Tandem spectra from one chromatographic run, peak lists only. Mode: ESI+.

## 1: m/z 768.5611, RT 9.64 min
low (0-15%)	597.4584,240.1572,259.1733,184.1329,172.1326,493.3940,186.1485,510.4208,241.1625,598.4592,578.4413
mid (15-50%)	596.4533
high (50-100%)	768.5622,258.1694

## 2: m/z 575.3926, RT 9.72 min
low (0-15%)	433.2942,335.2205,406.2659,263.1597,361.2374,336.2197,434.2967,211.1322,260.1636,379.2471,264.1655,362.2401
mid (15-50%)	405.2617
high (50-100%)	575.3925

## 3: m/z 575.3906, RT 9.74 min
low (0-15%)	335.2187,406.2635,263.1609,434.2960,387.2501,415.2813,407.2704,183.0984,336.2231,353.2310,573.4131
mid (15-50%)	405.2614,433.2923
high (50-100%)	575.3917

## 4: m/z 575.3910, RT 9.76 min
low (0-15%)	335.2200,434.2955,406.2641,263.1617,387.2509,336.2220,353.2299,211.1305,415.2820,183.0980,165.0874
mid (15-50%)	433.2932,405.2606
high (50-100%)	575.3911

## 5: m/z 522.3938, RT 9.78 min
low (0-15%)	260.1640,243.1575,240.1595,272.1868,520.4001,336.2880,198.1470,520.4517,241.1657,363.1654,160.0775
mid (15-50%)	522.3970,520.2662
high (50-100%)	242.1528

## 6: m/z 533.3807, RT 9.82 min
low (0-15%)	363.1714,495.2999,195.0983,307.1109,320.1882,251.1271,361.1942,417.2556,339.2915,496.3014,274.1399,418.2663,139.1148
high (50-100%)	533.3812

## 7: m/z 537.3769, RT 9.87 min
low (0-15%)	377.2669,260.1647,497.2788,258.1477,381.2615,211.1317,350.2403,264.2666,282.2827,363.1717,321.2023
mid (15-50%)	349.2342,353.2299
high (50-100%)	537.3762

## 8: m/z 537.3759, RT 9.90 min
low (0-15%)	381.2617,260.1638,377.2667,282.2799,258.1458,349.2336,353.2291,321.2059,363.1712,286.1795,498.2851,378.2725
mid (15-50%)	497.2782
high (50-100%)	537.3748

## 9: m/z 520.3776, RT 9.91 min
low (0-15%)	183.0680,260.1643,184.0750,242.1497,197.0844,198.0911
mid (15-50%)	241.1407
high (50-100%)	240.1376

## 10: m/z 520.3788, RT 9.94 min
low (0-15%)	261.1684,183.0696,197.0827,184.0756,266.1529,258.1515,501.3063,347.1799,518.4356,443.2540,243.1546
mid (15-50%)	241.1420
high (50-100%)	240.1375,260.1635

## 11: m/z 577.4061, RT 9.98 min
low (0-15%)	435.3065,363.2509,408.2802,237.1449,389.2671,436.3120,575.5002,335.2196,364.2561,379.2468,260.1649,381.2556
mid (15-50%)	407.2766
high (50-100%)	577.4070

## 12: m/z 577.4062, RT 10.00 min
low (0-15%)	408.2811,435.3092,237.1458,381.2612,379.2454,364.2549,575.5040,436.3102,389.2599,409.2921,307.1881
mid (15-50%)	407.2772,363.2495
high (50-100%)	577.4069

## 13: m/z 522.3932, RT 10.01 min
low (0-15%)	243.1562,240.1368,520.2587,159.0686,522.3947,520.4005,172.0751,258.1488,307.1077
mid (15-50%)	261.1682
high (50-100%)	260.1639,242.1529

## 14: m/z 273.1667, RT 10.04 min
low (0-15%)	202.0823,227.0999,120.0414,128.9598,185.0771
mid (15-50%)	186.0549,146.0588,175.0626,188.0699,160.0712,232.0595,172.0750
high (50-100%)	273.1649,159.0684

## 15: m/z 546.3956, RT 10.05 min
low (0-15%)	269.1736,198.0897,286.1844,184.0720,210.0748,183.0723,196.0760,160.0783,218.1506
mid (15-50%)	197.0827,267.1584,260.1665
high (50-100%)	266.1545,268.1691

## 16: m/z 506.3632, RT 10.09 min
low (0-15%)	227.1268,197.0845,198.0899,489.3542,478.3710,504.3496,210.0906,183.0681,473.3350,135.1164,479.3744
mid (15-50%)	488.3522,506.3643
high (50-100%)	226.1220

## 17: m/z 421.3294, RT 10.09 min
low (0-15%)	365.2941,146.9802,263.1150,127.1128,221.0792,419.2773,238.1081,223.0565,81.0709,123.0773,140.1129
mid (15-50%)	321.1431,168.1019
high (50-100%)	421.3308

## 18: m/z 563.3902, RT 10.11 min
low (0-15%)	165.0897,407.2773,349.2340,561.4033,375.2534,310.3112,322.2073,282.2787,529.8882
mid (15-50%)	286.1812,284.1660,288.1945,321.2023
high (50-100%)	563.3897

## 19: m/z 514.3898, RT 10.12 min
low (0-15%)	363.1715,277.1651,307.1099,251.0457,419.2321,274.1417,198.0926,260.1593
mid (15-50%)	276.1584,512.3999,259.1524
high (50-100%)	258.1477

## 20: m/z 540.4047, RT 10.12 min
low (0-15%)	260.1644,287.1811,497.2791,288.1957,498.2820,538.4155,304.1915,264.2681,274.1797
mid (15-50%)	286.1814,276.1579,259.1522,540.4035
high (50-100%)	258.1479

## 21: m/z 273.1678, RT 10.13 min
low (0-15%)	160.0714,188.0751,173.0787,144.0478,186.0560,176.0670,197.0800,256.1391,157.1038,118.0643
mid (15-50%)	172.0746,159.0667
high (50-100%)	273.1670,175.0631

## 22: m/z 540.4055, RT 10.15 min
low (0-15%)	538.4126,540.4047,497.2765,498.2856,274.1452,288.1939,304.1903,289.1995,274.1779
mid (15-50%)	286.1804,260.1629,276.1581,259.1516
high (50-100%)	258.1476

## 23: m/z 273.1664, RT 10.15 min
low (0-15%)	104.0506,102.0563,144.0815,187.0613,100.1140,186.0832,74.0598,213.0788,146.0604
mid (15-50%)	159.0711,172.0779,232.0627
high (50-100%)	273.1648,175.0621

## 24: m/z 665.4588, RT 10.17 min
low (0-15%)	523.3613,477.3176,353.2297,335.2182,505.3484,381.2606,325.1987,495.3307,307.1873,524.3653,363.2500,506.3562,382.2655
high (50-100%)	665.4592

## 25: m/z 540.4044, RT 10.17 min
low (0-15%)	259.1516,538.4163,260.1636,540.4044,497.2796,286.1791,288.1953,498.2826,277.1614,274.1795,261.1678,274.1440
mid (15-50%)	276.1592
high (50-100%)	258.1481

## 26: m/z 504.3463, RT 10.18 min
low (0-15%)	311.2708,502.3867,286.1809,427.3401,280.1325,175.1181,460.3457,120.0448
mid (15-50%)	395.2952,486.3412,244.1326,123.0421,123.0805
high (50-100%)	504.3468

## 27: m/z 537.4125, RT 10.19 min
low (0-15%)	363.1714,260.1651,259.1507,498.2824,282.2790,274.1821,264.2681,364.1757,441.2194,535.3954
mid (15-50%)	497.2781,276.1599
high (50-100%)	537.4124,258.1481

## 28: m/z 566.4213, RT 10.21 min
low (0-15%)	566.4221,288.1929,284.1647,305.1959,310.3120,290.1201,564.4280
mid (15-50%)	304.1901,287.1842
high (50-100%)	286.1796

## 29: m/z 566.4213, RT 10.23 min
low (0-15%)	566.4219,288.1926,260.1646,282.2776,305.1963,310.3113,290.1211,284.1631,289.2009
mid (15-50%)	304.1906,287.1826
high (50-100%)	286.1800

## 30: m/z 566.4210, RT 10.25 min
low (0-15%)	260.1644,288.1925,305.1942,282.2782,284.1654,290.1194
mid (15-50%)	304.1905,287.1832,566.4205
high (50-100%)	286.1797

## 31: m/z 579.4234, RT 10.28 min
low (0-15%)	381.2602,363.2499,391.2821,410.2962,211.1315,296.2000,335.2190,364.2568,382.2633,239.1641,577.4084,437.3265
mid (15-50%)	409.2921
high (50-100%)	579.4232

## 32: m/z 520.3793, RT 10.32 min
low (0-15%)	240.1381,269.1718,184.0742,183.0683,258.1510,520.3804
mid (15-50%)	268.1688,261.1675
high (50-100%)	260.1637

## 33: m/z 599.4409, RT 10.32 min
low (0-15%)	270.1690,313.2742,362.2158,287.1770,343.2028,296.2015,288.1928,95.0868,314.2771,286.1785,260.1642
mid (15-50%)	269.1644,361.2135
high (50-100%)	599.4428

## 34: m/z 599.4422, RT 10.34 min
low (0-15%)	313.2744,270.1693,287.1777,343.2025,362.2149,288.1937,296.1986,597.4667,344.2033,286.1808,241.1717
mid (15-50%)	361.2121
high (50-100%)	599.4421,269.1642

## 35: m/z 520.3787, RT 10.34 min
low (0-15%)	241.1407,261.1688,269.1734,259.1543,284.1628,162.0536,518.4379,184.0761,197.0848,183.0679
mid (15-50%)	258.1483,268.1693
high (50-100%)	240.1376,260.1636

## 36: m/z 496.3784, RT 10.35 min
low (0-15%)	183.0675,261.1675,242.1528,258.1480,184.0743,197.0844,211.0958,259.1530
mid (15-50%)	241.1409
high (50-100%)	240.1377,260.1639

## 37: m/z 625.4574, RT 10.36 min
low (0-15%)	270.1689,362.2167,339.2903,287.1743,623.0322,343.2017,525.8953,623.4680,241.1738,526.9009,541.0098
mid (15-50%)	269.1644,361.2141
high (50-100%)	625.4565

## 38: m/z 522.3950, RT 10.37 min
low (0-15%)	261.1676,259.1521,183.0672,268.1685,242.1527,284.1625,197.0844,184.0754,288.1964
mid (15-50%)	258.1481,241.1421
high (50-100%)	240.1374,260.1641

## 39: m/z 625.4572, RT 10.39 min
low (0-15%)	339.2902,270.1672,287.1753,343.2024,362.2177,623.0297,340.2947,525.8979,344.2093,526.8959,288.1808
mid (15-50%)	361.2113
high (50-100%)	625.4582,269.1646

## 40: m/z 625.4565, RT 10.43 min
low (0-15%)	268.1747,361.2112,109.1038,80.0616,260.1636,226.0724
mid (15-50%)	270.1676,525.8998,339.2894,526.9011,623.0276,287.1772
high (50-100%)	625.4580,269.1638

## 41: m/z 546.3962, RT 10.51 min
low (0-15%)	286.1805,270.1831,269.1736,185.0818,267.1606,273.0330,160.0756,284.1647
mid (15-50%)	268.1693,294.1873,197.0842,196.0765
high (50-100%)	266.1537,260.1650

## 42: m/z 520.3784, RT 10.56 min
low (0-15%)	259.1536,260.1636,240.1372,520.3804
mid (15-50%)	242.1535
high (50-100%)	258.1487

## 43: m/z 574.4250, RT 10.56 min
low (0-15%)	572.4828,286.1803,183.0665,184.0738,297.2054,268.1704,210.0930,338.3046,266.1521,196.0786,185.0830
mid (15-50%)	296.2007,295.1874
high (50-100%)	294.1849

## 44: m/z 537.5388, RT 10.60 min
low (0-15%)	283.2819,268.1699,302.1714,257.1730,300.3057,274.1844,183.0664,537.5380
mid (15-50%)	299.3052,256.1685,258.1470,254.1539,281.2958
high (50-100%)	282.2788

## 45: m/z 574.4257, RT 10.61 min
low (0-15%)	210.0907,261.1668,296.1946,183.0662,196.0758,266.1540,574.4233,572.4813,302.1609
mid (15-50%)	260.1647,295.1887
high (50-100%)	294.1850

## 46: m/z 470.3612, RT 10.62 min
low (0-15%)	233.1346,288.1923,470.3618,159.0683,468.4168
mid (15-50%)	261.1669
high (50-100%)	260.1649,232.1335

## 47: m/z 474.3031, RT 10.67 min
low (0-15%)	212.0542,233.1399,363.1701,97.1020,296.9161,472.4975,307.1122
mid (15-50%)	190.0315,211.0633,234.1401,251.0481,260.1675
high (50-100%)	210.0591,474.3039

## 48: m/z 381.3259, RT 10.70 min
low (0-15%)	171.0907,172.0962,213.1846,197.1127,340.2991,158.0849,362.1562,145.0737
high (50-100%)	381.3259

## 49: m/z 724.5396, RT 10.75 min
low (0-15%)	240.1601,706.5222,168.1386,241.1583,468.2934,650.4955,653.5125,83.0857,469.2996,707.5345,86.1045,467.4055,638.5046
high (50-100%)	724.5342

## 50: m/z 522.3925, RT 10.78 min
low (0-15%)	286.1805,262.1687,258.1526,301.7951,284.1575
mid (15-50%)	261.1689
high (50-100%)	260.1636

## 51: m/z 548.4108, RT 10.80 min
low (0-15%)	260.1646,288.1951,162.0561,548.4084,289.2006,268.1686,202.0863
mid (15-50%)	287.1838
high (50-100%)	286.1797

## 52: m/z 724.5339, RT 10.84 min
low (0-15%)	240.1583,467.3734,166.1212,706.5209,468.2966,222.1483,486.3078,154.1219,570.4388,552.4281,638.5043,650.4976,383.2430
high (50-100%)	724.5344

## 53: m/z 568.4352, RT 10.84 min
low (0-15%)	304.1902,264.2685,568.4332,305.1918,282.2809,265.2702,252.2684,283.2813,311.3109
mid (15-50%)	287.1820
high (50-100%)	286.1789

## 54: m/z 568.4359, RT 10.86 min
low (0-15%)	305.1947,265.2708,282.2787,311.3050
mid (15-50%)	287.1818,304.1892,264.2681,568.4363
high (50-100%)	286.1789

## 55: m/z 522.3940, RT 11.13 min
low (0-15%)	240.1385,287.1850,260.1613,116.0718
mid (15-50%)	286.1805,259.1519
high (50-100%)	258.1477

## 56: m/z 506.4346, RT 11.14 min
low (0-15%)	264.2695,272.1971,504.4205,225.1708,260.1689,224.1668,282.2803,118.1274,111.0438,504.3573,358.2542,223.1479
mid (15-50%)	270.1848
high (50-100%)	506.4348

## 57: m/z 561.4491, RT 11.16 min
low (0-15%)	301.1963,559.5213,559.3857,210.0756,327.3369,255.1196,282.2823,519.2666,308.1104,308.1987,538.9949,262.9410
mid (15-50%)	300.1967
high (50-100%)	561.4480

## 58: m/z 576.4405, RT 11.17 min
low (0-15%)	183.0666,185.0840,184.0745,297.2058,266.1537,196.0741,210.0913
mid (15-50%)	296.1996,295.1870
high (50-100%)	294.1842

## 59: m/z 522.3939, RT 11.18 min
low (0-15%)	260.1640,284.1650,286.1827,522.3971
mid (15-50%)	259.1540
high (50-100%)	258.1480

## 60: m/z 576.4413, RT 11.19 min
low (0-15%)	576.4460,183.0691,266.1508,184.0732,297.2020,172.0749,210.0936,196.0786,185.0828,135.1153,222.0879
mid (15-50%)	295.1870,296.1997
high (50-100%)	294.1840

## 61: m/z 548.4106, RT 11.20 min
low (0-15%)	284.1650,296.2005,295.1861,548.4132,184.0747,196.0764
mid (15-50%)	294.1853,287.1828
high (50-100%)	286.1792

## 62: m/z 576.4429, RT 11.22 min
low (0-15%)	297.2022,183.0662,266.1522,312.1985,224.1091,576.4360,210.0892,182.1892,196.0741,184.0740,185.0861
mid (15-50%)	296.2012,295.1893
high (50-100%)	294.1854

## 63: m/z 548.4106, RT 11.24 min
low (0-15%)	548.4114,284.1619,294.1860
mid (15-50%)	287.1835
high (50-100%)	286.1799

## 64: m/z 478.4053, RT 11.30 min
low (0-15%)	476.3865,270.1868,245.1734,173.0842,338.3098,243.7718,158.0542,356.9341,178.0956,333.1521,407.2084,213.0998
mid (15-50%)	244.1686
high (50-100%)	478.4032

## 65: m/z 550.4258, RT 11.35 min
low (0-15%)	268.1699,550.4254,316.2257
mid (15-50%)	289.1986,270.1848,287.1835
high (50-100%)	288.1952,286.1792

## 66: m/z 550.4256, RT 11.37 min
low (0-15%)	287.1834,270.1846,268.1706,290.2014,550.4326,269.1752
mid (15-50%)	289.1985
high (50-100%)	288.1955,286.1799

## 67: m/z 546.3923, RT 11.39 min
low (0-15%)	181.0502,268.1691,260.1663,182.0530,234.0904,194.0579
mid (15-50%)	286.1796
high (50-100%)	288.1963

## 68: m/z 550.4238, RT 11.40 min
low (0-15%)	287.1820,268.1686,550.4224,270.1847
mid (15-50%)	289.1979
high (50-100%)	288.1946,286.1787

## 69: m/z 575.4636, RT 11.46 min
low (0-15%)	181.0488,286.1802,315.2110,211.0840,391.2453,90.0939,96.0885,507.0232,236.0976,435.3225,100.1124,532.4169
mid (15-50%)	314.2108
high (50-100%)	575.4622

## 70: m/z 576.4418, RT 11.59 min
low (0-15%)	288.1967,340.2299,123.1161,576.4476,239.2399,95.0879,171.1497,365.2339,121.0993,316.2206,341.2323,96.0868
mid (15-50%)	315.2128
high (50-100%)	314.2114

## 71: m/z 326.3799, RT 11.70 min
low (0-15%)	159.0693,184.2029,187.2169
mid (15-50%)	186.2219
high (50-100%)	326.3774

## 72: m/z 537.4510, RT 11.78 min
low (0-15%)	275.1843,260.1664,258.1464,535.4805,358.2099,535.5186,393.1699,254.1506,281.2943,479.2652,504.7550
mid (15-50%)	288.1950
high (50-100%)	537.4515,274.1824

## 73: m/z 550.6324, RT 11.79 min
low (0-15%)	286.1800,288.2010,296.1991,196.1000,297.1918,263.1563,109.1002,264.2759,223.0850,268.1674,463.2406
high (50-100%)	550.6317

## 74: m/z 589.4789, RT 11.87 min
low (0-15%)	587.4511,300.9113,531.8835,294.1647,587.5544,155.1108,564.9316,340.3282,209.0809,271.1478,356.9324
high (50-100%)	589.4805

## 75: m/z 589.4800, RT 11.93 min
low (0-15%)	530.8859,587.5502,109.1030,441.2185,319.9211,230.0916,505.7227,288.1951
high (50-100%)	589.4786

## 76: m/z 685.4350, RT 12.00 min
low (0-15%)	683.4376
high (50-100%)	685.4324

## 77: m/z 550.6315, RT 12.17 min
low (0-15%)	298.3502,287.1850,312.1947,288.1916,270.1867,155.0758,313.1903,158.0899,299.3446,548.3552,419.2930,289.1987
mid (15-50%)	286.1791
high (50-100%)	550.6271

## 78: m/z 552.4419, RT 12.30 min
low (0-15%)	290.1997
mid (15-50%)	550.6279,289.1992
high (50-100%)	288.1947

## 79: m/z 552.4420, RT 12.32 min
mid (15-50%)	550.6285,289.1996
high (50-100%)	288.1954

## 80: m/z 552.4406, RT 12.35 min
low (0-15%)	552.4427,290.2001
mid (15-50%)	550.6291,289.1989
high (50-100%)	288.1949

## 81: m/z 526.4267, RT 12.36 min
low (0-15%)	261.1687,526.4270
mid (15-50%)	260.1638,289.1985
high (50-100%)	288.1948

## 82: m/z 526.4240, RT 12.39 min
low (0-15%)	261.1655,290.2003,526.4186
mid (15-50%)	260.1631,289.1982
high (50-100%)	288.1949

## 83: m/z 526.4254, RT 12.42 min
low (0-15%)	261.1666,290.2027
mid (15-50%)	260.1637,289.1984
high (50-100%)	288.1937

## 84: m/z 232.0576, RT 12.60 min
low (0-15%)	128.1054,159.0971,214.1072,132.0769,148.0815,121.0891
mid (15-50%)	144.9919
high (50-100%)	232.0578

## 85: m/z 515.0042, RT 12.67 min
low (0-15%)	187.9972,105.9950
high (50-100%)	186.9932,104.9919,268.9960

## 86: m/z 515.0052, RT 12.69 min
low (0-15%)	187.9971,269.9994
mid (15-50%)	268.9967
high (50-100%)	186.9936,104.9919

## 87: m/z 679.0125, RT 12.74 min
low (0-15%)	433.0061,104.9929,351.0010,270.0005,210.0483,434.0075,176.0648,228.9805
mid (15-50%)	186.9947
high (50-100%)	268.9976

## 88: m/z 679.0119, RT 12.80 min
low (0-15%)	433.0015,104.9925,270.0007,351.0005,515.0069,176.0645,134.0204
mid (15-50%)	186.9939
high (50-100%)	268.9973

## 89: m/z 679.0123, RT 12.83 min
low (0-15%)	104.9941,433.0037,269.9998,351.0031,515.0103,298.0300,228.9804,607.3949,180.0057,191.0311,551.3391
high (50-100%)	268.9977,186.9947

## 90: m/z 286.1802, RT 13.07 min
low (0-15%)	188.0698,200.0696,201.0784,231.0831,174.0547,187.0617,136.0724,147.0619,240.1847,160.0338
mid (15-50%)	146.0589
high (50-100%)	286.1826,175.0627,186.0546

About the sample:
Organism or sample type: Pseudomonas aeruginosa
Instrument: impact
Porcine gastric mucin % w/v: 0.5
Setting: static 24-well plate, 37 C
Time: 72 h
Strain: PAO1
Medium: Romling artificial sputum medium
Project: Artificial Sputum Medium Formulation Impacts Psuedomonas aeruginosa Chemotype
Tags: artificial sputum medium, ASM, Biofilm
